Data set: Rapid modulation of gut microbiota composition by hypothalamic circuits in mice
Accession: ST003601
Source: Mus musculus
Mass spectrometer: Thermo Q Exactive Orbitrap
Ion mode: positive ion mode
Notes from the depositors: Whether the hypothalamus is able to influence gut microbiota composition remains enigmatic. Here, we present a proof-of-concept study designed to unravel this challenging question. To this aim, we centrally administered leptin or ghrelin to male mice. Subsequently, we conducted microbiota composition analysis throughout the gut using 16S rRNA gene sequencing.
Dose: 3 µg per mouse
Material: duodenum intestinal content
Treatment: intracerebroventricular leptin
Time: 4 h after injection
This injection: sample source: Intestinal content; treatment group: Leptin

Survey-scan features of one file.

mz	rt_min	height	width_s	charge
215.9793	27.34	5.7e4	183	-
189.8882	27.34	4.5e4	97	-
74.0965	27.39	9.5e5	35	-
83.0628	27.39	5.3e5	39	-
61.0399	27.39	3.1e5	22	-
110.0600	27.39	8.3e4	81	-
247.8469	27.39	5.6e4	106	-
166.0724	27.50	4.4e4	463	-
84.0807	27.55	1.1e6	55	-
60.0810	27.55	3.4e5	13	-
83.0804	27.55	2.4e5	45	-
249.8438	27.55	4.5e4	151	-
94.0525	27.66	5.1e5	19	-
81.0424	27.66	1.3e5	32	-
95.0635	27.66	6.7e4	55	-
90.0942	27.66	4.7e4	19	-
116.0706	27.71	1.8e6	55	-
130.0862	27.71	1.6e6	74	-
82.0481	27.71	8.4e5	13	-
60.0811	27.71	3.6e5	26	-
232.9115	27.71	9.3e4	186	-
125.9388	27.71	4.4e4	148	-
60.0447	27.77	4.0e5	81	-
174.9533	27.77	6.5e4	257	-
114.0625	27.82	9.5e4	51	-
84.0441	27.88	9.0e4	32	-
95.0635	27.88	5.4e4	16	-
105.0423	27.93	1.9e6	22	-
130.0863	27.93	1.6e6	19	-
108.0682	27.93	6.4e5	42	-
94.0525	27.93	5.0e5	16	-
72.0809	27.93	4.9e5	29	-
79.9898	27.93	4.6e5	38	-
84.0663	27.93	7.9e4	26	-
110.0600	27.93	5.2e4	71	-
134.0447	27.93	4.5e4	286	-
82.0527	28.09	8.2e4	35	-
220.9774	28.14	4.4e4	119	-
74.0965	28.25	8.3e5	16	-
60.0447	28.25	5.9e5	32	-
